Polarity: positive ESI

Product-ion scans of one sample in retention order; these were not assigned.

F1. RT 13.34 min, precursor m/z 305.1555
DOMINANT, > 70 %:
193.0132
MINOR, 10–30 %:
137.0237 165.0196 194.0171 211.0227
TRACE, ≤ 10 %:
81.0359 107.0126 109.0278 113.0649 165.0321 234.0397 253.0711

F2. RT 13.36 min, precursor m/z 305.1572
DOMINANT, > 70 %:
193.0131
MINOR, 10–30 %:
165.0174 194.0166 211.0229
TRACE, ≤ 10 %:
109.0287 113.0583 137.0256 211.0440 253.0724

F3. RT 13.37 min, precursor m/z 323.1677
DOMINANT, > 70 %:
193.0132
MAJOR, 30–70 %:
305.1390
MINOR, 10–30 %:
109.0284 137.0231 165.0186 211.0249 306.1411
TRACE, ≤ 10 %:
81.0330 107.0142 110.0326 166.0217 194.0162 211.0400 212.0267 305.1934

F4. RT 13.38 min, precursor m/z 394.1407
DOMINANT, > 70 %:
125.1322 133.9752 240.9581
MAJOR, 30–70 %:
131.0014 177.1329 187.0277 193.0248 209.1334 212.9692 243.9926 247.8817 255.0329 257.8446 269.1918 295.0243 326.0923 329.8908 333.9401 347.9481 362.8609 373.0925 377.3077

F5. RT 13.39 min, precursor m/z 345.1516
DOMINANT, > 70 %:
310.3138
MAJOR, 30–70 %:
97.0276 131.0880 167.0480 199.1684 228.8953 228.9104 236.0784 236.8777 254.8862 258.9052 261.8818 261.8940 279.9504 280.9039 298.8518 332.0349
MINOR, 10–30 %:
177.1382 178.1236 181.1787 262.9233 283.0530

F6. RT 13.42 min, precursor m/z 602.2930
DOMINANT, > 70 %:
268.0072 322.0203 584.2361 584.2468
MAJOR, 30–70 %:
233.9035 262.9446 283.9982 286.0174 537.0108 586.2591
MINOR, 10–30 %:
155.1839 178.1297 227.9363 250.9060 269.0132 282.0178 324.0277 343.1713 431.8209 448.2504 538.0203 582.2510

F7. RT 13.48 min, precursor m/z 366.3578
DOMINANT, > 70 %:
307.2622
MINOR, 10–30 %:
308.2663
TRACE, ≤ 10 %:
79.0534 81.0710 91.0707 105.0687 151.1124 169.1240 205.8846 222.9395 235.8867 243.0132 249.8958 257.2133 270.8875 274.9019 289.0024 291.8931 300.9037 302.9705 309.3130 329.2488

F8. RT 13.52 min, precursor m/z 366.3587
DOMINANT, > 70 %:
307.2638
MINOR, 10–30 %:
81.0697 308.2665
TRACE, ≤ 10 %:
93.0690 95.0847 123.1190 130.9952 135.0844 139.0632 172.9015 194.1537 219.1433 229.9515 236.8811 247.8576 302.8080 307.3062 309.1031 312.8015 314.8922 326.9941 343.3886

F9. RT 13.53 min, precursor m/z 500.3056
DOMINANT, > 70 %:
457.2253 458.2418
MAJOR, 30–70 %:
224.9945 249.0696 275.8825 290.8792 387.7973 420.2691 457.2440 487.0388
MINOR, 10–30 %:
244.8901 284.1616 284.8097 313.2834 322.8083 338.7943 357.8230 394.1052 404.9151 413.8104 455.0221 455.9336

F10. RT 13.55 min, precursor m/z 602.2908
DOMINANT, > 70 %:
584.2485
MAJOR, 30–70 %:
104.1067 184.0719 262.9406 268.0035 584.2258 585.2436
MINOR, 10–30 %:
102.0892 178.1268 238.0867 284.0003 311.9937 322.0118 322.0261 337.2085 377.1404 392.4324 448.2585 543.8109 559.7512 586.2229 600.2814

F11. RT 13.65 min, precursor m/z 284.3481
DOMINANT, > 70 %:
251.9113 261.8933
MAJOR, 30–70 %:
228.8936 233.9005 256.8907
MINOR, 10–30 %:
115.9629 116.9750 148.9561 148.9645 150.9678 208.9083 234.9049 235.8770 238.8798 238.9152 246.9070 247.8954 249.9007 253.9064 256.9147 275.9475 281.9077

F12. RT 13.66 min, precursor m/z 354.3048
DOMINANT, > 70 %:
103.0747
MAJOR, 30–70 %:
87.0438 201.8755 228.9075 253.9073 286.8854 286.9387 310.8387 333.8216
MINOR, 10–30 %:
104.0798 152.1133 169.8913 171.8763 201.0264 220.8886 237.8891 240.0370 251.9045 255.9774 293.8737 349.1656 354.3057

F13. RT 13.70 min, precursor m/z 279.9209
DOMINANT, > 70 %:
149.0236
MAJOR, 30–70 %:
219.0535
MINOR, 10–30 %:
113.0586 121.0277 123.0001 129.9792 147.9843 151.9850 173.0526 201.0480 201.0806 202.0526 211.8959 217.8648 219.0776 224.8774 228.8892 252.9082 253.9071 254.9078 259.8889 277.9102

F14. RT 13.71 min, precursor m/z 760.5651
DOMINANT, > 70 %:
575.5090
MAJOR, 30–70 %:
576.5023
MINOR, 10–30 %:
140.0670 184.0706 576.5246
TRACE, ≤ 10 %:
81.0724 95.0884 123.1198 133.1008 137.1365 165.1048 184.0796 263.2304 316.0940 350.2677 351.8051 471.8456 573.4835 575.5594 576.6185 670.5626 758.5543

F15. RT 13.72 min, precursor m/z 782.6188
DOMINANT, > 70 %:
184.0733
TRACE, ≤ 10 %:
140.0648 153.1289 185.1066 207.9987 208.0145 325.1310 392.7722 396.6865 448.8940 450.7447 506.0037 522.5207 599.5007 600.5071 663.1448 664.1899 688.7631 714.7195 723.6197 751.1331 782.6223

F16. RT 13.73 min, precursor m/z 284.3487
DOMINANT, > 70 %:
233.8988 251.9091
MAJOR, 30–70 %:
228.8976 256.8893 261.8947 279.9032
MINOR, 10–30 %:
84.9623 150.9534 210.8758 229.8972 230.8940 234.9068 235.8927 236.8660 238.8820 238.9215 240.8707 243.8747 246.9055 249.9091 259.8968 262.8911

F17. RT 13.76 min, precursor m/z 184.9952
DOMINANT, > 70 %:
116.9716 148.9612
MAJOR, 30–70 %:
117.9787 118.9684 132.9661 133.9735
MINOR, 10–30 %:
84.9604 102.9565 114.9556 115.9644 117.9600 134.9658 139.9890 145.0164 150.9570 179.9815
TRACE, ≤ 10 %:
117.0021 128.9741 152.9755 167.9713 171.9868 181.9750

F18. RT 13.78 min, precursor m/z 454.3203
DOMINANT, > 70 %:
313.2736
MINOR, 10–30 %:
216.0651 282.2784 314.2766 393.2372
TRACE, ≤ 10 %:
155.0095 198.0530 282.2969 283.2793 305.8314 313.3092 313.3246 313.3321 314.3110 372.7985 394.2451 436.2854

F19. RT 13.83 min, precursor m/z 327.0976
DOMINANT, > 70 %:
261.8930
MAJOR, 30–70 %:
228.8984 251.9135 279.9046 281.8996
MINOR, 10–30 %:
148.9623 152.0597 153.0709 168.0575 211.8956 233.0428 246.9012 251.8598 262.8675 262.8988 263.8902 281.9166 283.8837 312.3791
TRACE, ≤ 10 %:
117.0949 251.0454 325.1862

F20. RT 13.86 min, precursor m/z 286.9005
DOMINANT, > 70 %:
233.8996
MAJOR, 30–70 %:
235.8963 251.9113 253.9073 258.8864 261.8982 284.3305 285.3347
MINOR, 10–30 %:
148.9657 150.9564 230.8917 238.8821 240.8798 243.8898 246.9031 246.9210 252.9149 256.8816 256.8896 263.8983 269.9180 281.9028

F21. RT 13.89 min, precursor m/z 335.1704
DOMINANT, > 70 %:
286.8793
MAJOR, 30–70 %:
167.8852 250.9406 288.8775
MINOR, 10–30 %:
135.9691 169.9751 178.9008 203.8797 204.8981 209.8729 217.8874 218.8971 219.8833 220.8781 225.9162 238.8799 251.1267 251.9501 268.8739 272.9131 290.8766 311.9517

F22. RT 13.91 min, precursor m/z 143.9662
DOMINANT, > 70 %:
116.9723 121.9655
MAJOR, 30–70 %:
118.9659
MINOR, 10–30 %:
84.9608 91.9523 97.9860 100.9509 104.9535 114.9562 116.9823 117.9861 119.9547 120.9729 122.0208 122.9730 129.0228 135.9630 140.9778
TRACE, ≤ 10 %:
120.8601 139.8495 139.8713

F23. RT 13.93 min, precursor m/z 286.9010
DOMINANT, > 70 %:
148.9576 148.9646 251.9112 261.8949 263.8940
MAJOR, 30–70 %:
233.9027 234.9023 235.9035 246.9027 258.8872 279.9032 284.3231 284.3378 285.3334
MINOR, 10–30 %:
115.0553 116.9714 231.8963 238.8830 240.8751 253.9040 262.8968 281.9027

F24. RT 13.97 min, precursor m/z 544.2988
DOMINANT, > 70 %:
439.2205 457.2320
MAJOR, 30–70 %:
207.9957 337.2716 457.2706 458.2281
MINOR, 10–30 %:
120.9729 140.0669 161.9980 176.9960 193.0163 195.0045 206.0143 237.0084 241.8833 329.8244 386.7730 457.7561 461.6933 464.7920 507.8994 526.2611

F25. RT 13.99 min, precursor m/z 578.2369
DOMINANT, > 70 %:
473.1594
MAJOR, 30–70 %:
475.1614
MINOR, 10–30 %:
474.1631 476.1639
TRACE, ≤ 10 %:
165.0189 181.0514 183.0329 184.0687 205.0509 206.0506 219.0734 221.0833 228.9396 230.9360 252.9415 306.9820 319.0200 322.0152 471.1552 473.2169 488.1711 514.1887

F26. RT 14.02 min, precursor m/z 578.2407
DOMINANT, > 70 %:
473.1633
MAJOR, 30–70 %:
475.1516
MINOR, 10–30 %:
474.1646
TRACE, ≤ 10 %:
182.0646 184.0743 228.9398 230.9364 242.0088 253.9634 279.9715 285.9579 292.9802 293.9740 306.9875 308.9793 354.1808 474.9919 475.1852 476.1662 495.8349 520.8040 548.6793

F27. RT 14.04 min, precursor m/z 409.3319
DOMINANT, > 70 %:
130.0488 147.0794 360.8081
MAJOR, 30–70 %:
118.0861 130.0630 135.9697 253.9132 270.8547 305.8121 313.2119 316.8226 332.8360 345.1581 364.9761 386.9266 387.1524 387.1685
MINOR, 10–30 %:
147.1196 173.1109 257.0022 309.0600 379.8945

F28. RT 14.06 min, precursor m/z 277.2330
DOMINANT, > 70 %:
219.0565 251.9090
MAJOR, 30–70 %:
115.9645 145.1028 149.0222 252.9108 253.9069 254.8934 271.8718
MINOR, 10–30 %:
116.9872 132.9843 149.1411 150.9657 152.0661 171.0526 184.0355 229.9027 238.9212 240.9985 241.1934 247.9540 271.9114

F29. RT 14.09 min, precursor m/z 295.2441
DOMINANT, > 70 %:
151.1123 247.9701
MAJOR, 30–70 %:
115.9754 149.0173 153.1280 157.1031 179.1401 209.0266 232.8789 233.8991 249.8824 249.9637 251.9094 269.9195 270.9819 278.2107
MINOR, 10–30 %:
95.9555 115.9671 121.0403 147.9489 163.0381 166.1292

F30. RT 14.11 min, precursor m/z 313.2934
DOMINANT, > 70 %:
151.9829 247.9717 251.9125 276.8763 288.8761
MAJOR, 30–70 %:
119.0845 121.0672 121.0975 133.9765 175.0195 186.9879 205.0990 205.1275 209.1328 228.8918 230.8717 232.8857 268.9194 269.8767 289.8879 296.2403 302.9092

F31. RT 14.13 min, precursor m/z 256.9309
DOMINANT, > 70 %:
233.9007 251.9107
MAJOR, 30–70 %:
115.9641 135.9701 228.8921 235.8915
MINOR, 10–30 %:
74.9370 117.9634 133.9733 144.1775 174.8984 189.0176 193.0120 194.9458 210.8825 226.8860 228.9104 230.8949 233.9241 235.9145 249.9111 252.9108

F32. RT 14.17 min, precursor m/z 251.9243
DOMINANT, > 70 %:
115.9634
MAJOR, 30–70 %:
115.9728 216.8791 217.8839 241.9905 250.2031
MINOR, 10–30 %:
133.9711 133.9871 138.0595 151.9378 151.9887 166.9827 167.8880 190.9250 191.0815 199.0712 201.8715 226.8952 229.8610 248.9119 249.9146 250.1863

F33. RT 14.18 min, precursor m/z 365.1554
DOMINANT, > 70 %:
218.8834
MAJOR, 30–70 %:
118.0942 163.0772 187.0298 188.9902 209.8995 211.1189 215.8854 217.9687 225.0359 237.0885 263.8923 285.9087 286.2479 286.8931 289.8228 298.8704 307.3266 321.9397 331.8271 348.8267 349.0855

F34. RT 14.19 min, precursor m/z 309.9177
DOMINANT, > 70 %:
149.0252 150.0283
MAJOR, 30–70 %:
95.0832 107.0513 117.9745 149.0140 167.8840 190.1263 195.9645 199.8712 217.8896 220.8902 237.0838 239.1484 241.9048 260.9314 268.8466 277.2114 286.8917 288.8853 290.0052 291.8617

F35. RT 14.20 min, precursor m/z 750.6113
DOMINANT, > 70 %:
118.0826 146.9971 202.1000 206.0538 217.9981 234.1044 279.8351 284.0506 293.2573 326.0260 349.1713 439.4316 447.7952 455.0450 479.8493 522.9232 588.5991 611.1414 655.2644 694.5968 707.9175 748.4434

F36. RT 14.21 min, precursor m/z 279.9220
DOMINANT, > 70 %:
149.0252 219.0625
MAJOR, 30–70 %:
149.0159 173.0530 225.8978
MINOR, 10–30 %:
94.0635 99.0451 111.0444 128.0630 138.0541 154.0750 171.0390 171.0566 190.8129 192.9971 201.0459 206.0714 207.1760 220.0643 227.9086 231.9017 273.9120

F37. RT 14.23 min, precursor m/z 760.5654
DOMINANT, > 70 %:
575.5046
MAJOR, 30–70 %:
184.0732 576.5102
MINOR, 10–30 %:
575.5486 577.5132
TRACE, ≤ 10 %:
86.0993 95.0877 105.0719 107.0886 123.1181 147.1149 155.0108 161.1340 184.0849 239.2553 263.2318 327.2781 350.2640 575.5660 576.5422 758.5629 758.5840

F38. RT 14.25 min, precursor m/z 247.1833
DOMINANT, > 70 %:
219.1721
MAJOR, 30–70 %:
135.9673 150.9571 230.8853
MINOR, 10–30 %:
118.9650 119.9547 121.1026 133.9676 146.9377 148.9822 157.9860 163.1034 181.9729 182.9593 186.1243 186.9889 187.0716 200.9669 219.1569 220.1817 233.9546 247.1808

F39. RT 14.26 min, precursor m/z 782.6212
DOMINANT, > 70 %:
184.0734
TRACE, ≤ 10 %:
104.1050 156.0414 185.0768 208.0029 377.3239 599.5061 599.5319 782.6141

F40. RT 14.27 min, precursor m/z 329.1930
DOMINANT, > 70 %:
263.8947
MAJOR, 30–70 %:
150.9563 230.8904 236.8928 240.8708 247.0044 251.9123 258.8781 262.8879 263.8774 263.9162 264.8920 267.1662 281.9007
MINOR, 10–30 %:
148.1147 161.0602 166.8779 179.1364 224.8338 269.8315 282.9191 327.2405

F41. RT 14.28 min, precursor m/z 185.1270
DOMINANT, > 70 %:
148.9612
MAJOR, 30–70 %:
116.9731 132.9672 150.9568
MINOR, 10–30 %:
114.9557 117.9808 118.9705 133.9632 133.9729
TRACE, ≤ 10 %:
75.9459 97.9360 102.9575 116.9497 118.9525 132.9828 134.9626 135.9737 149.9667 157.0139 161.9745 162.9736 164.9495

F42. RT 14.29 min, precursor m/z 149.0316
DOMINANT, > 70 %:
121.0284
MAJOR, 30–70 %:
116.9730 121.0392 123.9663
MINOR, 10–30 %:
91.0517 93.0300 105.0413 111.0427 118.9692 120.9671 121.0874 123.9391 125.9445 136.9823 145.0787 146.0705
TRACE, ≤ 10 %:
123.1581 123.8300 129.0402

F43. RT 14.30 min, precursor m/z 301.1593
DOMINANT, > 70 %:
228.8956 235.8980
MAJOR, 30–70 %:
113.0602 115.9620 116.9715 133.0859 171.9814 209.8965 218.8860 233.9032 233.9265 235.9138 238.9150 239.8923 251.9115 261.8891 269.9195 277.8949 279.9128
MINOR, 10–30 %:
121.0622 177.1157 253.8974

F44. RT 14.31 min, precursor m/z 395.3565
DOMINANT, > 70 %:
115.9606 351.8344
MAJOR, 30–70 %:
133.9747 251.9084 256.9016 314.8881 348.9167 349.8874 372.7880 393.3002
MINOR, 10–30 %:
95.0504 181.0860 195.1254 199.1317 231.9079 232.0128 239.1389 308.8501 333.8198 348.8952 351.9056 383.8582

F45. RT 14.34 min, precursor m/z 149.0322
DOMINANT, > 70 %:
121.0292
MINOR, 10–30 %:
93.0317 122.0326
TRACE, ≤ 10 %:
80.0225 98.0359 111.0434 122.0417 122.0448

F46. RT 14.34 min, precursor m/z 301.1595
DOMINANT, > 70 %:
301.1596
MINOR, 10–30 %:
116.9707 156.1442 159.1213 163.1515 171.9728 173.0444 189.0176 207.8839 227.0266 227.2389 229.9027 230.0653 230.8903 233.8960 249.9176 250.8963 252.9031 252.9153 255.9064 258.9200 289.9244

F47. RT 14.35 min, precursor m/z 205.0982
DOMINANT, > 70 %:
149.0237
MINOR, 10–30 %:
121.0312 133.9728 135.9871 150.0267 150.9581
TRACE, ≤ 10 %:
83.0136 91.9714 116.9475 116.9723 134.9770 135.9701 137.9624 143.8790 149.0562 150.0173 167.0243 167.0480 168.0328 169.9612 179.9794 200.9851

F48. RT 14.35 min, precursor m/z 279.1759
DOMINANT, > 70 %:
149.0238
MINOR, 10–30 %:
121.0283 150.0268
TRACE, ≤ 10 %:
167.0343

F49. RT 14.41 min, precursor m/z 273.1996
DOMINANT, > 70 %:
197.1353 251.9121 255.1697
MAJOR, 30–70 %:
129.0687 197.1318 209.8737 228.8965 255.2334 256.2287 269.9230
MINOR, 10–30 %:
132.9878 142.0778 151.0108 155.0854 159.1194 160.0709 188.8724 194.0342 203.1061 210.1036 219.0526 225.1200

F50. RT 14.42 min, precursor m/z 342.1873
DOMINANT, > 70 %:
301.1419
MINOR, 10–30 %:
130.0700 160.0012 174.9871 208.0981 212.9802 231.9079 240.8868 247.9058 249.8958 261.8930 270.9012 281.9980 288.9920 295.8986 297.0787 297.9095 302.1459 309.1650 309.9191 318.9090 319.1468

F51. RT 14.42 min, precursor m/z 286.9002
DOMINANT, > 70 %:
210.8797 228.8935 251.9125 253.9031
MAJOR, 30–70 %:
148.9582 212.8824 233.9010 235.8979 240.8691 252.9122 258.8822 269.9245 279.9061 281.9061
MINOR, 10–30 %:
116.9706 118.9689 230.8858 236.8935 256.8963 261.8918 262.8911 263.8905

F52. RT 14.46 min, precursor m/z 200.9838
DOMINANT, > 70 %:
133.9730
MAJOR, 30–70 %:
132.9609 132.9638 135.9919 151.9859 179.9816
MINOR, 10–30 %:
88.0791 96.9432 114.9588 117.9595 126.9705 130.9409 132.9772 133.9552 137.9767 148.9617 164.9986 174.0063 174.9992 177.9602 177.9745 185.2170

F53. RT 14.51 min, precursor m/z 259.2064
DOMINANT, > 70 %:
235.8996 251.9103
MAJOR, 30–70 %:
133.9725 228.8899 233.9009 238.8756 246.0048 247.0027 248.8998 253.9052 257.3017
MINOR, 10–30 %:
102.9432 109.0754 137.9648 161.9453 177.9542 191.8898 210.8765 234.8991 236.8882 237.8909 254.9012

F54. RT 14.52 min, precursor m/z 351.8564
DOMINANT, > 70 %:
103.0762 288.8822
MAJOR, 30–70 %:
85.0610 95.0116 132.9657 151.0955 190.0988 219.8986 227.1997 228.8733 230.8920 234.1443 236.8764 249.9491 257.9037 286.8715 335.2745 347.8938
MINOR, 10–30 %:
89.0572 120.0302 164.9259 318.2443

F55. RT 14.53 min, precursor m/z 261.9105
DOMINANT, > 70 %:
251.9124 256.8889
MAJOR, 30–70 %:
88.9518 137.9687 156.0926 193.8841 211.8945 212.8940 233.9024 238.8762 255.9071 256.9065 260.2369
MINOR, 10–30 %:
84.0447 117.9562 121.0639 149.9442 151.9812 158.0533 211.9226 223.9166 232.1014

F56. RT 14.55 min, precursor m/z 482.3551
DOMINANT, > 70 %:
341.3058
MINOR, 10–30 %:
109.1042 304.8042 310.3087 342.2775 342.3019 422.2744
TRACE, ≤ 10 %:
87.0434 133.1008 198.0164 216.0659 311.3383 341.3536 342.3158 352.2733 421.2690 426.3288 434.0798 445.1880 464.2991 464.3180 480.2998

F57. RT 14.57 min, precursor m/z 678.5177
DOMINANT, > 70 %:
133.0849 140.0658 247.2058 491.3679 594.7938 661.3897 663.4129
MAJOR, 30–70 %:
175.0802 178.1256 180.8883 222.0901 230.1442 231.1253 338.8394 375.8386 376.3225 402.9215 469.3543 484.9262 552.3496 577.0156 650.2113

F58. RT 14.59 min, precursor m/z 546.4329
DOMINANT, > 70 %:
529.3729
MAJOR, 30–70 %:
403.2343
MINOR, 10–30 %:
89.0602 133.0871 247.2065 291.2300 335.2592 530.3666 530.3839 546.4312
TRACE, ≤ 10 %:
91.0532 165.0910 177.1147 278.0939 293.2232 340.8212 344.7828 378.8569 384.9988 499.0210 501.0195 531.3381

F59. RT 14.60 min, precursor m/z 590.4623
DOMINANT, > 70 %:
315.1608
MAJOR, 30–70 %:
301.1403 573.4057
MINOR, 10–30 %:
89.0621 133.0864 149.0224 163.1109 164.1114 165.0906 205.0825 209.8973 301.1732 302.1453 315.1826 316.1593 317.1986 573.3872 573.4761 574.4177
TRACE, ≤ 10 %:
203.1787 297.2318 362.0924

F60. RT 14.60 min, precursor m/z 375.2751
DOMINANT, > 70 %:
315.1540 351.8376
MAJOR, 30–70 %:
90.9787 117.0899 134.9759 157.1017 197.9453 211.1233 234.1536 249.1607 250.1645 250.1839 250.2008 254.8593 272.9106 327.0384 333.8365
MINOR, 10–30 %:
93.9625 181.0963 259.0161 276.8750 298.0479

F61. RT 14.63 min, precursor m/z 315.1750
DOMINANT, > 70 %:
85.0229 130.0665 147.9526 151.9868 228.8965 246.1206 251.9011 251.9122 254.2439 257.9012 261.1837 262.9010 271.9226 274.9171 279.2337 312.2384 312.3466 313.2780
MAJOR, 30–70 %:
135.9523 168.9807 187.1135 251.9254

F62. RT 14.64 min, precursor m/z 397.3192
DOMINANT, > 70 %:
351.8354 353.8357
MAJOR, 30–70 %:
117.9598 261.8967 333.8220 334.8264 351.8672 352.8369 353.8218 356.8465 369.8422 395.3091
MINOR, 10–30 %:
185.1378 187.0172 209.1085 235.0094 252.0785 319.8310 334.8125 337.9242 350.7761 371.9313

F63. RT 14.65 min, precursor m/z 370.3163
DOMINANT, > 70 %:
227.1268
MAJOR, 30–70 %:
121.0645 165.0894 368.4264
MINOR, 10–30 %:
127.1476 133.0846 195.1040 226.8896 227.1450 228.1305 268.2571 365.8950 368.3177
TRACE, ≤ 10 %:
96.0875 123.1224 133.0620 245.0746 286.9372 291.2344 309.8975 327.1963 355.1350
